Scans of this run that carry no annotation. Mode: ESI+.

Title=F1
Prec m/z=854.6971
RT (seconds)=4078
Ion m/z | int
183.9829 | 90
504.4595 | 5
553.4853 | 49
579.5904 | 100
581.5698 | 14
713.8469 | 5
794.6856 | 39
795.7857 | 51
836.9118 | 12
837.8187 | 17

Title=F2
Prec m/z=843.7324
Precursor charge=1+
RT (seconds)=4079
Ion m/z | int
184.0147 | 100
697.8529 | 4
702.9105 | 5
719.7686 | 20
825.8367 | 37

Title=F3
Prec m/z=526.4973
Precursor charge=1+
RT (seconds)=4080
Ion m/z | int
525.9879 | 18
526.6321 | 100

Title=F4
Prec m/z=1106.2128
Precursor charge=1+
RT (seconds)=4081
Ion m/z | int
296.3315 | 6
552.6090 | 58
553.6118 | 100
554.6147 | 46

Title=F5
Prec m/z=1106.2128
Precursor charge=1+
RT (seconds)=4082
Ion m/z | int
552.9518 | 86
553.6693 | 100
554.5236 | 25

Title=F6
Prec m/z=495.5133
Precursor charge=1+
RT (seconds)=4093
Ion m/z | int
271.2421 | 53
285.2310 | 57
299.2719 | 56
313.3037 | 70
327.3003 | 74
341.4033 | 64
355.3468 | 73
369.3397 | 64
383.3837 | 70
397.4335 | 61
411.4429 | 51
425.4494 | 43
439.2383 | 100
475.5286 | 48

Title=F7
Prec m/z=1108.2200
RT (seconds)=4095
Ion m/z | int
552.7819 | 29
553.7837 | 91
554.7460 | 100
555.7144 | 45
556.7138 | 5

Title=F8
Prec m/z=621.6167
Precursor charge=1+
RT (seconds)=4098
Ion m/z | int
155.1341 | 18
183.0853 | 14
239.2851 | 19
379.4478 | 42
397.4286 | 16
425.5136 | 14
435.4862 | 56
453.4888 | 19
491.6654 | 16
565.3374 | 18
579.6989 | 24
602.7565 | 19
603.7297 | 100
604.7021 | 58

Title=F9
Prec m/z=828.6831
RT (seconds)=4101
Ion m/z | int
183.9825 | 100
687.7157 | 6
768.9235 | 6
769.8149 | 14
811.0175 | 9
811.8386 | 4

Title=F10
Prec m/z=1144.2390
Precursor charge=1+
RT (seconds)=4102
Ion m/z | int
532.5377 | 5
552.7943 | 14
557.5743 | 7
578.7888 | 6
582.5743 | 4
592.7546 | 100
665.5834 | 4
892.7103 | 5
1021.1022 | 4
1084.1237 | 20
1108.8944 | 5
1126.0206 | 30

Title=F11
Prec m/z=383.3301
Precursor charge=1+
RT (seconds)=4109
Ion m/z | int
127.0731 | 8
165.1448 | 4
175.1581 | 4
189.2301 | 5
203.2160 | 5
229.2448 | 4
243.2720 | 5
273.2486 | 4
281.2318 | 5
297.2960 | 6
323.2775 | 9
327.2068 | 12
365.3676 | 100
366.3792 | 5

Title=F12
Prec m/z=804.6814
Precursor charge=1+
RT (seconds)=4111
Ion m/z | int
184.0228 | 100
185.0188 | 5
495.5953 | 5
520.6722 | 6
521.6324 | 16
522.6490 | 21
533.5802 | 19
547.6078 | 13
561.6352 | 5
605.6532 | 21
663.6729 | 5
745.7391 | 5
786.9515 | 22
787.8436 | 10

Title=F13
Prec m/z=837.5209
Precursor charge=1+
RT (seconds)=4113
Ion m/z | int
340.0434 | 13
445.5087 | 65
463.5327 | 100
778.7157 | 12
819.8343 | 5
820.6216 | 12

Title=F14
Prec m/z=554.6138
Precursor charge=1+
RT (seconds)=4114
Ion m/z | int
296.3321 | 31
297.3354 | 41
298.3387 | 4
300.3268 | 4
301.3299 | 4
535.6023 | 23
536.6060 | 6
554.6157 | 100

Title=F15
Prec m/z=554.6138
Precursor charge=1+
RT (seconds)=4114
Ion m/z | int
535.8010 | 100
536.7993 | 8

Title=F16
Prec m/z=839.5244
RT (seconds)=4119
Ion m/z | int
340.0330 | 16
341.0862 | 8
342.0829 | 11
463.5190 | 100
564.7032 | 5
762.7434 | 12
779.7010 | 62
780.7573 | 88
792.6780 | 19
795.8296 | 5
796.8248 | 5
820.8514 | 7
821.9936 | 17
822.7692 | 19

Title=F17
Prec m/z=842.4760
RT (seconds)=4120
Ion m/z | int
95.0853 | 6
109.1013 | 5
184.0735 | 100
201.1643 | 5
203.1797 | 8
257.2112 | 4
313.2522 | 5
451.4151 | 7
495.4416 | 25
521.4572 | 27
569.4569 | 11
597.4875 | 18
625.5195 | 14
842.4770 | 43

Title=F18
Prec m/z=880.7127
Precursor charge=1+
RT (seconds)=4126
Ion m/z | int
184.0084 | 63
535.5756 | 50
635.7032 | 5
819.8423 | 7
820.7811 | 100
821.7523 | 69
862.9570 | 7
863.8741 | 18

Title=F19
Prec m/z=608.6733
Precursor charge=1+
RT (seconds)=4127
Ion m/z | int
139.1371 | 6
284.2964 | 13
285.3400 | 14
300.3680 | 34
552.4523 | 16
590.0153 | 6
590.8898 | 50
591.7510 | 100

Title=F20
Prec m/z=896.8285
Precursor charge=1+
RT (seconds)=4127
Ion m/z | int
146.9819 | 7
184.0735 | 100
207.9984 | 11
625.5152 | 4
713.6316 | 4

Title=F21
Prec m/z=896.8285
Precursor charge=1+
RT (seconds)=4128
Ion m/z | int
455.3875 | 11
479.5820 | 20
507.6819 | 13
548.5915 | 11
549.5870 | 14
599.5907 | 10
624.6789 | 16
625.6139 | 15
836.6824 | 11
837.7606 | 43
838.8719 | 14
861.9783 | 14
879.1059 | 57
879.8526 | 100

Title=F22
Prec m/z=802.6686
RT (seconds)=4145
Ion m/z | int
184.0296 | 100
545.6334 | 6
566.7784 | 13
661.7465 | 15
783.9709 | 20
784.9352 | 31
786.0858 | 6

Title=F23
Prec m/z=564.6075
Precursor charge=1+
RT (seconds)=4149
Ion m/z | int
548.7928 | 100

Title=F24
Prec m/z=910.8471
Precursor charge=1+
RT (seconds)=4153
Ion m/z | int
469.4312 | 16
507.6528 | 30
580.4394 | 22
581.6509 | 19
611.6649 | 16
634.7351 | 48
635.6869 | 50
805.8167 | 22
847.6759 | 16
851.0134 | 20
852.8354 | 40
876.0623 | 15
892.7696 | 41
893.8308 | 100

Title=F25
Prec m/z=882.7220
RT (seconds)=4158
Ion m/z | int
183.9733 | 24
535.6260 | 27
549.5306 | 22
561.5662 | 41
563.6127 | 23
583.6166 | 11
597.5502 | 15
607.6463 | 11
609.5695 | 16
611.5688 | 15
625.6078 | 17
822.8551 | 13
865.0043 | 16
865.8536 | 100

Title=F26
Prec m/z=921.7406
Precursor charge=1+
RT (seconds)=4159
Ion m/z | int
293.2798 | 5
311.2411 | 9
575.5969 | 100
576.5609 | 82
621.5050 | 13
622.5780 | 14
649.6002 | 11
650.6061 | 13
903.8461 | 16
904.8066 | 36

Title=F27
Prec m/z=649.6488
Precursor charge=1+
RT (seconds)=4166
Ion m/z | int
225.1476 | 25
239.2361 | 47
297.2353 | 32
337.3972 | 30
339.2557 | 26
379.4541 | 64
393.4185 | 41
407.4716 | 64
435.5031 | 54
463.5570 | 36
593.4489 | 28
607.7386 | 67
631.7300 | 100
632.7948 | 52

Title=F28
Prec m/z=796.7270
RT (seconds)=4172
Ion m/z | int
495.5518 | 22
496.5636 | 64
497.5515 | 46
522.5692 | 45
523.5793 | 50
524.5712 | 37
525.5839 | 31
549.6122 | 26
550.6002 | 95
551.6108 | 100
578.6925 | 22
579.6224 | 32
737.6111 | 24
779.8375 | 22

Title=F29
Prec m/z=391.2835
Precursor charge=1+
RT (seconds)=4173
Ion m/z | int
71.0275 | 12
113.0646 | 29
148.9598 | 100
166.9891 | 21
261.0012 | 16
279.1421 | 90
373.3140 | 8

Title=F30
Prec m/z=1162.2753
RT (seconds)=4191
Ion m/z | int
580.8084 | 64
581.7515 | 100
582.7258 | 37

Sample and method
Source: Homo sapiens
MS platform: LTQ Orbitrap Velos
Method: lipidomics, positive mode
Treatment: icMERS-CoV infection
Time: 12 hours
Material: Calu-3 2B4 cells
Study: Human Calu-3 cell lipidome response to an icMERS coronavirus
